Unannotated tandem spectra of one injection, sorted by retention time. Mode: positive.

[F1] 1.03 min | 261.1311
97.0648=10|142.0516=11|158.0577=11|175.0862=17|175.8289=7|202.9334=12|213.0685=11|244.1127=10|261.1320=100

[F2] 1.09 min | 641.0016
126.0546=19|199.0562=22|313.0080=21|420.1386=17|473.0374=17|473.4346=21|484.7038=22|551.0821=18|559.0190=17|585.8927=20|602.0186=100|618.0031=21|622.0390=21|640.9941=20

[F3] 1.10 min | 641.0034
251.1393=14|377.1624=21|392.0648=15|400.9938=13|412.4944=37|435.9175=23|438.9657=17|478.1250=12|512.1730=13|536.9438=21|570.2361=13|570.7305=17|602.0286=100|603.1669=27

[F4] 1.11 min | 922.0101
169.0985=18|274.8547=8|299.1188=11|301.0739=10|301.1345=13|312.8973=12|421.0172=12|494.9042=10|522.7590=10|573.0963=10|626.8864=12|720.5397=9|740.9581=9|922.0076=100

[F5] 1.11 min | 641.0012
349.1303=20|352.0624=34|393.8961=26|400.9466=31|456.0081=26|539.9128=32|539.9919=19|540.0206=21|543.7819=21|559.0334=20|599.9406=22|602.0312=100|603.0323=29|603.2137=24

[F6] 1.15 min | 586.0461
131.9532=13|265.9410=14|288.9375=12|289.9948=13|346.0601=14|393.9748=18|416.9648=17|475.9923=17|488.1873=13|499.1321=13|506.0170=13|557.9474=16|558.0199=100|586.0507=22

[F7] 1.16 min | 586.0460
191.1080=10|233.9250=12|275.0472=10|327.0190=8|331.9274=11|331.9745=10|393.9363=9|393.9780=11|413.9768=10|455.9866=24|475.9885=23|558.0111=100|558.0963=12|559.0197=13

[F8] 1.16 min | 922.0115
175.0336=13|206.0164=9|298.1187=9|301.1411=10|302.1352=7|443.1669=12|462.8863=9|623.9387=7|643.9994=13|708.9963=7|793.1498=7|860.8860=8|885.7673=7|922.0050=100

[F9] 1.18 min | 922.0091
185.0367=6|298.1127=8|299.1060=12|302.1447=10|303.9935=10|305.2462=7|324.9916=8|522.1348=7|531.3268=8|538.5209=10|540.1628=11|579.0229=9|644.0045=23|922.0065=100

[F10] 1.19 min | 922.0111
239.0265=8|272.8850=9|299.1150=6|301.1435=12|303.1505=12|376.8670=11|438.1049=7|543.9821=11|576.0188=7|612.7390=10|633.8726=9|644.0095=11|917.4863=7|922.0054=100

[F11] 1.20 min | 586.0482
195.9901=13|218.1117=12|271.0635=15|330.9402=18|332.9406=18|392.0335=16|411.9764=13|433.9952=15|455.9836=37|475.9958=46|494.9928=14|558.0104=100|559.0253=12|586.0475=83

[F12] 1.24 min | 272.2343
100.1136=100|101.1174=10|103.0560=4|127.0900=5|175.1158=4|177.0940=4|193.0887=3|209.1643=44|210.1486=4|210.1698=23|227.1772=97|228.1841=4|243.2079=3|255.1641=3

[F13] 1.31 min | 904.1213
249.1560=16|250.1594=15|283.1072=45|284.1179=24|357.8616=8|367.0763=9|386.8933=8|565.1179=9|643.9074=8|644.0129=100|644.9899=10|645.0444=9|669.1473=8|739.9763=9

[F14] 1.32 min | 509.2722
195.0884=13|198.1322=8|249.1603=100|250.1644=18|317.0859=4|355.0610=8|364.0937=7

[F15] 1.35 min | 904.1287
129.0530=11|249.1604=15|283.0565=8|283.1072=100|284.1132=12|335.0420=9|410.9475=13|508.8791=9|529.2164=11|584.3427=10|631.0212=12|644.0157=100|645.0340=18|662.0969=10

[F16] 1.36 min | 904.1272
202.0434=10|248.9990=10|249.1480=9|261.1191=10|266.0742=9|280.0953=8|283.1045=86|346.0679=9|451.0313=12|546.0075=9|567.9437=8|606.3115=9|622.0339=8|644.0092=100

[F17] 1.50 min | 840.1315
144.0833=16|218.0963=6|283.0989=8|320.9848=5|451.1150=5|469.1379=5|491.1535=5|607.0524=6|622.0226=100|623.0206=8|644.0059=35|644.0708=6|645.0195=6|730.2125=7

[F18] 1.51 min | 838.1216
144.0880=6|144.1064=7|219.1012=6|283.1043=5|343.0239=6|449.5302=6|489.5982=7|622.0300=100|623.0223=14|626.2224=6|642.0099=6|644.0071=20|644.9958=7|674.1467=6

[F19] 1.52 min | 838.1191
130.0650=7|144.0846=26|154.9632=10|217.0955=19|218.1041=9|283.1046=13|299.0804=8|465.5579=10|540.0007=10|601.6257=9|602.9139=7|622.0325=100|623.0562=14|644.0075=64

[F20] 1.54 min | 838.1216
144.0842=12|217.0990=19|248.8141=5|278.1276=5|283.1062=6|350.1225=6|353.1019=5|538.7676=5|539.9836=6|622.0273=100|623.0345=14|644.0042=32|645.0054=6|704.7394=6

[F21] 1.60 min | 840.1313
144.0796=7|145.0845=9|217.1024=14|220.1107=11|237.1130=7|431.1931=7|622.0346=31|623.0543=8|627.3106=8|643.9606=8|644.0118=100|644.9869=7|663.8346=7|705.9737=15

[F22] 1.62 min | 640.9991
354.8173=38|374.0941=34|445.1089=30|456.7924=26|468.9440=32|477.9805=32|484.8822=27|539.7825=26|540.0099=22|546.8908=36|602.0131=100|603.0259=27|617.9738=32|637.9711=26

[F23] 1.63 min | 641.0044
167.1083=52|310.8519=25|351.1996=33|378.8755=26|400.9693=28|459.1781=41|509.8316=33|562.0297=21|582.0273=23|601.9697=26|602.0235=100|619.9653=24|622.2458=21|641.0112=36

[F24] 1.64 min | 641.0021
230.1311=19|304.9445=17|319.0174=17|327.2344=16|336.9072=22|342.9655=23|375.0618=17|517.8459=16|522.4988=23|592.1587=15|599.9685=16|602.0212=100|637.9549=15|641.0042=67

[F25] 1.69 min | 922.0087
297.2433=17|301.1360=7|303.1341=8|350.8974=15|491.2612=15|530.8722=8|541.6969=13|644.0190=10|710.0679=7|719.9719=14|757.2006=9|763.2102=9|814.9559=11|922.0101=100

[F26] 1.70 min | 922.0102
194.0199=14|299.1213=11|301.1347=19|380.8397=8|441.8585=7|581.8925=7|622.0157=9|648.9075=11|660.7981=7|690.6273=11|723.9570=11|792.5201=11|802.2431=9|922.0063=100

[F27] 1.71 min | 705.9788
331.8952=16|353.8097=15|398.7681=15|402.0722=14|455.9919=12|480.9148=12|520.0073=25|582.0333=24|602.0248=39|622.0300=32|644.0057=100|644.9956=22|697.9795=12|705.9804=68

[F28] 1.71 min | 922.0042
132.9855=9|222.8787=8|301.1463=19|538.1215=6|565.6425=5|570.8575=6|593.8939=5|606.8099=7|626.8286=11|644.0143=19|682.1277=6|721.9825=6|727.9971=5|922.0076=100

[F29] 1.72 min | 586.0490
195.9636=9|262.0283=7|311.1938=9|326.1669=8|329.9743=12|411.9772=8|413.9787=10|431.1092=11|466.8047=7|475.9816=12|517.9986=7|539.9865=7|558.0134=100|586.0457=31

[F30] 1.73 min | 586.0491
114.0907=12|236.0233=10|297.0880=10|313.2137=13|371.9644=12|393.9703=23|395.9839=9|455.9813=17|475.9894=17|476.1045=10|495.9969=12|558.0169=100|559.0247=16|586.0460=12

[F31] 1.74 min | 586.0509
162.9656=8|218.0875=8|272.1358=8|273.9579=9|289.9448=7|309.9522=8|350.9549=9|391.9781=9|392.0535=9|413.9710=12|439.2119=8|455.9941=16|478.9761=10|558.0148=100

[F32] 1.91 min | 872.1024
195.0259=12|214.9064=11|251.0756=42|252.9386=14|253.0734=12|376.9774=14|513.1705=15|560.7141=18|570.1043=13|622.0333=14|643.9242=20|644.0039=100|645.0054=27|861.7105=13

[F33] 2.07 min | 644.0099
241.0086=16|271.9810=28|399.1492=16|417.0509=16|449.9765=16|483.9776=14|494.3063=19|518.0218=22|522.0071=18|523.0099=17|561.9782=13|602.0358=52|602.0822=16|644.0109=100

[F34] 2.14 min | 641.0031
330.9785=14|355.0190=11|399.9734=17|410.9627=16|440.1685=14|478.0050=26|520.0210=15|538.0206=13|540.0049=34|558.9755=22|602.0262=100|603.0005=28|620.9688=17|633.2068=24

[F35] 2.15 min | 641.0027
252.9393=26|312.1911=35|334.2027=29|338.0042=40|370.1699=41|396.2057=30|428.8114=31|464.7930=31|501.9430=28|538.9399=29|557.8881=24|581.9997=53|602.0261=100|603.0202=29

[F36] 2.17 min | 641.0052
335.9973=23|395.0167=16|413.2098=20|413.9691=17|443.8802=17|452.8967=15|473.7600=19|479.1871=26|537.9139=15|541.9946=16|582.0055=16|602.0209=100|622.0231=15|638.2372=18

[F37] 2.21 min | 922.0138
174.0105=9|455.0971=12|526.9669=11|547.9201=10|617.1540=7|622.0475=8|643.9995=16|716.1932=8|732.7762=12|755.0815=7|759.5402=8|820.2883=7|862.8510=11|922.0237=100

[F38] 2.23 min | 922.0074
257.1090=11|288.0727=18|301.2133=12|372.8691=14|379.9919=13|491.0728=12|492.7845=11|494.8938=13|632.0164=13|643.9808=9|713.9797=10|721.2152=12|739.5612=10|922.0095=100

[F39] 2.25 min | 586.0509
144.1131=12|176.0450=9|232.9248=10|243.9437=10|260.8895=8|287.9358=10|288.9240=9|336.9618=18|344.6510=12|378.1441=9|455.9829=9|558.0119=100|559.0211=24|586.0427=38

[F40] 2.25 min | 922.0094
186.0800=14|229.9870=16|392.0725=13|413.2533=13|436.2104=10|559.0009=10|602.7975=10|622.0402=15|664.6422=13|711.9007=10|724.6871=12|752.1961=14|756.2258=14|922.0070=100

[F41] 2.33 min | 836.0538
162.0235=2|215.0284=100|216.0323=11|217.0238=12|276.9994=3|353.9085=3|387.1313=5|431.0250=3|528.1377=3|554.9811=2|582.9155=2|587.0772=2|590.1966=3|643.9945=2

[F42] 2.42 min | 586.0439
110.0726=15|185.9521=17|203.0604=16|204.9731=26|235.1049=15|331.9306=14|332.0524=16|366.9018=15|393.9669=31|455.9801=17|526.7552=14|558.0199=100|559.0195=14|586.0443=49

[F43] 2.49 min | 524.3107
126.0508=11|138.0570=13|147.0836=15|196.0698=13|199.0984=13|217.1192=100|218.1198=19|264.1367=14|279.0858=11|314.1721=29|315.1735=16|383.2034=9|485.3599=9|493.2097=12

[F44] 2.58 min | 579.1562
165.0532=20|236.0687=20|254.1276=26|290.1862=17|292.1102=21|300.1256=23|301.0753=100|302.0637=20|341.2174=22|394.0276=21|510.1624=17|514.2554=17|543.1090=16|543.1444=19

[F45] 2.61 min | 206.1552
106.9306=10|107.0501=100|108.0567=21|177.0717=12

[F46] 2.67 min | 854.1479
130.9422=11|147.0788=10|216.0604=10|233.1235=15|238.0403=9|252.9934=12|404.2068=11|435.0214=12|463.1564=9|536.0886=9|585.7773=10|596.9363=10|644.0063=100|645.0146=21

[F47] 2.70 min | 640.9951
310.1395=28|315.0872=22|337.0648=22|348.1382=25|369.0314=22|381.2227=21|436.1668=37|446.1230=31|457.1935=32|466.7389=22|480.0175=22|519.0151=31|533.6489=26|602.0300=100

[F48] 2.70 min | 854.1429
181.0969=17|185.0478=11|252.9969=13|338.1468=11|340.8718=14|363.0709=14|573.3547=17|594.2453=12|634.7024=11|644.0101=100|644.1211=13|645.0128=16|711.0261=12|818.2757=18

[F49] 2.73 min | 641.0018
130.0488=22|191.9737=19|279.1310=16|341.0618=21|349.0717=15|372.1061=20|399.1181=19|429.1091=16|435.1052=17|484.1470=18|504.0417=16|506.0770=21|581.9939=15|602.0250=100

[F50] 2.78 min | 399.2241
116.0823=15|130.0485=40|131.9769=11|147.0772=100|165.0999=11|167.9407=12|211.1453=10|219.1488=12|227.0974=37|228.1066=11|244.1284=94|245.1219=10|357.1332=11|382.1341=10

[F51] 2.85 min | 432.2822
127.0945=8|129.0993=8|133.0887=100|169.1367=9|173.1332=9|177.1151=34|179.1246=8|192.0949=7|198.9323=8|202.1249=8|221.1381=9|265.1643=8|327.1974=11|415.2617=14

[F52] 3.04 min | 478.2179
114.1147=6|116.0682=21|117.0574=7|119.0480=17|135.0583=7|136.0763=100|137.0823=13|172.0944=13|180.1576=9|188.0527=6|200.0886=11|218.0831=6|235.0619=6|395.0599=7

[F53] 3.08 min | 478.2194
116.0681=50|136.0757=100|137.0779=25|166.1302=10|172.0972=24|173.0878=11|176.0706=14|179.0873=11|183.1057=14|200.0964=24|274.1340=11|280.1264=10|339.2290=10|460.2224=11

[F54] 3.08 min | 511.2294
139.0330=12|155.1158=13|181.1509=11|209.0732=12|213.0520=10|244.0899=10|267.1111=100|268.1380=26|269.1004=12|284.0741=14|285.1448=13|319.0688=12|343.1868=13|480.7776=15

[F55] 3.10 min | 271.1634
105.0636=13|116.0709=100|117.0747=10|128.1061=20|147.0984=14|149.1451=11|161.0663=15|166.9756=11|168.1715=14|170.0217=10|174.9972=12|175.0112=11|184.9338=12|200.1078=9

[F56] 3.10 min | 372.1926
108.0576=18|120.0755=17|128.0793=25|131.9227=20|132.0841=100|198.0424=18|201.0307=16|202.1655=17|224.1442=22|229.1254=23|270.9997=16|301.1533=17|309.9623=19|333.1618=17

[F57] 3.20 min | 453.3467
100.1129=38|182.1587=20|209.1587=65|210.1436=100|211.1463=11|226.1893=28|227.1649=9|227.1890=11|326.2664=21|327.2711=10|336.2234=19|435.3188=28|435.3594=27|436.3139=8

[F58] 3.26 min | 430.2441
99.0451=2|102.0894=3|115.0386=16|123.1172=18|124.1224=3|159.0668=44|160.0732=4|216.1254=100|217.1273=17|218.1344=2|242.1453=8|243.1475=2|299.2136=2|430.2478=8

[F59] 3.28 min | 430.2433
102.0929=12|115.0468=17|123.1158=10|128.0251=3|159.0667=41|160.0670=7|160.9983=4|176.1037=3|216.1234=100|217.1247=8|242.1026=4|242.1432=5|298.2225=3|430.2373=6

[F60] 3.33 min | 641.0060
228.0877=13|241.1852=14|265.0389=12|323.1161=11|328.2248=11|353.9638=12|372.1573=13|411.9690=12|449.0601=11|477.9813=22|540.0176=11|600.1757=16|602.0234=100|603.0308=22

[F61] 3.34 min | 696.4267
110.0261=15|131.0700=29|133.0889=100|177.1196=79|185.1668=16|221.1283=27|386.7655=15|418.2112=17|441.2502=16|461.0153=18|476.1823=16|519.1606=19|679.4100=42|680.4512=33

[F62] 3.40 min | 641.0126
181.0646=35|230.9018=31|264.8803=29|289.9552=43|312.1397=28|328.1201=29|345.2977=29|437.0467=39|438.2740=28|447.2388=30|449.1688=35|561.2850=32|601.9913=42|602.0266=100

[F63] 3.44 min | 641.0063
120.0811=33|138.0535=21|163.0875=21|225.1135=25|241.0859=26|279.9853=25|453.2061=29|484.0982=24|518.0228=24|530.2205=23|537.2303=22|601.9716=26|602.0294=100|603.0341=22

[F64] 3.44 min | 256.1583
107.0832=14|109.0288=17|109.0693=78|109.1044=55|122.0915=17|126.1360=14|136.1121=22|137.0956=100|138.1125=17|154.1248=61|155.0680=15|184.1816=14|223.1331=17|254.1705=16

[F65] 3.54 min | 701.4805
128.0739=3|141.0032=4|143.0858=4|151.0972=4|167.0119=3|226.1517=4|341.2130=4|359.1463=3|393.2152=3|459.1324=3|469.9571=3|613.0308=3|644.0408=8|701.4848=100

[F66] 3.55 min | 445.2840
124.0777=10|133.0867=100|146.1007=7|155.1009=7|175.0953=7|177.1109=36|187.0511=6|203.0891=7|233.0808=8|240.1122=6|309.1879=7|331.1693=7|365.1581=7|437.2141=6

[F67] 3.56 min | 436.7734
102.0653=36|123.1080=14|133.0848=100|134.0833=13|177.1138=45|188.1030=17|203.1460=14|210.1284=12|212.1214=13|221.1052=13|221.1282=12|283.1812=14|326.2140=16|378.1037=12

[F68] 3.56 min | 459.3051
119.0485=36|133.0867=100|141.0644=48|155.1339=38|164.0937=35|174.1482=36|187.1107=35|194.9535=36|222.8896=38|228.1089=34|360.9466=38|378.1777=41|383.6981=42|388.7235=38

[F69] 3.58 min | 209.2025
127.1230=37|127.1439=6|128.1257=11|138.1177=5|154.0758=3|178.0169=7|189.0690=5|199.0752=4|207.1939=5|209.2009=100

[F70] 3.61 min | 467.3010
102.0646=19|131.0681=18|133.0855=100|133.1108=46|146.0928=19|159.0845=17|168.8655=18|177.1220=38|218.1144=22|221.1325=18|221.1564=17|240.1185=18|277.0964=19|435.1783=18

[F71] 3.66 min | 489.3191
107.0899=15|124.0787=37|125.0472=18|132.0859=14|133.0701=15|133.0903=62|146.0921=23|155.1099=19|157.0685=15|170.0609=16|177.1110=100|199.1017=21|221.0902=16|342.2290=15

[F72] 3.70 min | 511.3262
95.0539=15|102.0701=21|124.0855=16|132.9756=16|133.0868=100|134.0872=31|146.0962=17|175.0992=18|177.1147=44|221.1442=17|239.0885=20|251.0951=15|309.1911=19|333.1837=16

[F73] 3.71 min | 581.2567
140.1515=11|276.1680=11|285.1324=11|319.1182=14|334.1638=62|336.1750=12|337.1529=21|382.1574=21|383.1201=11|432.8373=10|434.1909=64|481.2433=93|482.2564=25|581.2505=100

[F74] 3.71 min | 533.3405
102.0721=8|117.0892=9|133.0848=100|134.0882=14|155.0949=11|159.0950=8|175.1016=9|177.1119=57|178.1151=7|221.1370=15|309.1898=11|443.1599=7|525.2866=8|527.3099=9

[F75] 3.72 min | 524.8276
102.0664=22|111.0745=23|133.0859=100|155.1003=17|175.0293=19|177.1121=59|199.1330=17|221.1415=49|246.0724=14|253.1514=14|310.0554=17|333.0577=14|362.1468=17|523.2888=16

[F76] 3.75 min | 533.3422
121.0737=23|133.0857=100|157.0992=19|176.0969=21|177.1148=38|229.1538=26|239.1448=14|326.2109=42|336.0024=20|341.0848=14|361.1351=17|412.6743=16|476.9391=14|511.2062=17

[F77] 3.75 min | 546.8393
111.0716=16|115.0777=11|131.0660=13|133.0620=10|133.0875=100|134.0908=21|144.0742=16|166.0815=13|176.1095=15|177.1148=37|215.1322=12|221.1390=20|226.1602=14|406.1714=13

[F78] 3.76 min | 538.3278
102.0670=3|111.0747=3|133.0820=12|167.1148=3|186.1131=5|195.1114=5|229.1558=70|230.1569=14|230.2002=3|308.1969=3|311.1565=3|326.2076=100|327.2154=11|447.2430=3

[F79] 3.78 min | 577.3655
102.0637=15|133.0882=100|144.0791=12|177.1150=80|199.1256=36|221.1367=28|265.1675=18|353.2192=11|360.1982=17|361.1992=15|464.1715=14|477.2466=21|531.2622=12|532.2960=13

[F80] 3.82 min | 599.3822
102.0686=34|124.0817=25|133.0854=100|134.0858=11|144.0735=14|177.1144=49|188.1190=18|199.1332=18|221.1414=27|243.1590=12|309.1918=15|327.2019=13|353.2318=13|558.0168=11

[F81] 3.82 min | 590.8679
102.0685=30|103.0823=17|124.0881=22|133.0882=100|175.0990=13|177.1146=73|194.1333=21|221.1419=13|232.0377=15|311.2043=14|327.1568=12|367.6531=12|423.0742=14|488.1819=12

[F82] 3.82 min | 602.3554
102.0696=16|124.0815=11|133.0867=100|177.1128=26|219.1164=11|221.1375=28|265.1737=12|284.1801=13|363.0511=13|503.3427=13|524.1025=11|590.8733=12|599.2307=11|600.2471=11

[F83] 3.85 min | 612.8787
102.0684=12|124.0802=9|131.0683=25|133.0875=100|134.0932=13|155.0994=9|175.1001=14|177.1138=43|179.0014=9|211.1792=10|221.1383=25|265.1713=11|464.4936=11|515.0732=12

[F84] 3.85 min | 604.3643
102.0700=18|118.9862=17|131.0770=31|133.0839=100|146.0973=28|175.0928=18|177.1115=70|295.0057=22|305.1696=21|397.2246=20|400.0974=16|462.9838=17|489.1672=17|515.1849=17

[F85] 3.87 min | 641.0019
102.0688=30|117.1480=24|133.0844=61|134.0996=24|177.1097=89|199.1223=25|309.1905=44|336.1966=26|446.1829=24|474.2536=22|547.3162=27|602.0218=100|602.0670=26|619.9573=22

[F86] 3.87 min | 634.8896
102.0538=19|115.0832=24|131.0718=21|133.0888=100|134.0895=30|144.1148=21|177.1109=52|178.1235=28|199.1208=19|200.1404=16|221.1373=33|395.2120=17|405.9746=18|418.8925=16

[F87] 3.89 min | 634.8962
131.0727=23|133.0840=100|135.1058=19|168.0002=22|175.1027=25|177.1126=24|221.1421=25|265.1847=20|386.1422=23|411.2781=21|480.9316=19|512.9705=22|517.1982=23|601.3067=23

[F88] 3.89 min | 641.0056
134.0817=27|134.1396=31|146.0952=28|177.1206=20|280.1066=21|283.1922=25|299.0509=20|319.0662=24|413.1885=20|506.2267=22|597.7668=25|602.0046=96|602.0322=100|613.9492=20

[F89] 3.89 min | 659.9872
133.0880=100|134.0911=22|183.0936=14|206.9749=15|309.0159=12|319.0351=12|320.8820=21|359.1761=14|363.1439=13|379.2214=16|399.2126=12|444.3914=13|602.0317=27|657.9662=19

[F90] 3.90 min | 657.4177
131.0722=17|133.0838=100|155.0922=12|161.1228=11|177.1079=53|188.1002=10|219.1150=16|280.0929=14|295.1289=11|526.2768=13|586.2234=11|595.7878=16|602.0186=11|610.0164=10

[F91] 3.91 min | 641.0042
133.0772=30|162.1384=27|166.0798=29|177.0796=31|279.9850=28|410.1512=31|434.8949=27|538.0189=26|601.9313=27|602.0210=100|603.0295=54|603.0928=33|604.6989=28|606.2863=32

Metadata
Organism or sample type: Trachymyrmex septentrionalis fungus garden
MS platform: maXis
Sample: method: reverse phase C18, ESI positive, maXis Q-TOF; material: fungus garden; extract: dichloromethane-methanol 2:1; latitude and longitude as deposited: 33.01 N, 81.90 W
Study: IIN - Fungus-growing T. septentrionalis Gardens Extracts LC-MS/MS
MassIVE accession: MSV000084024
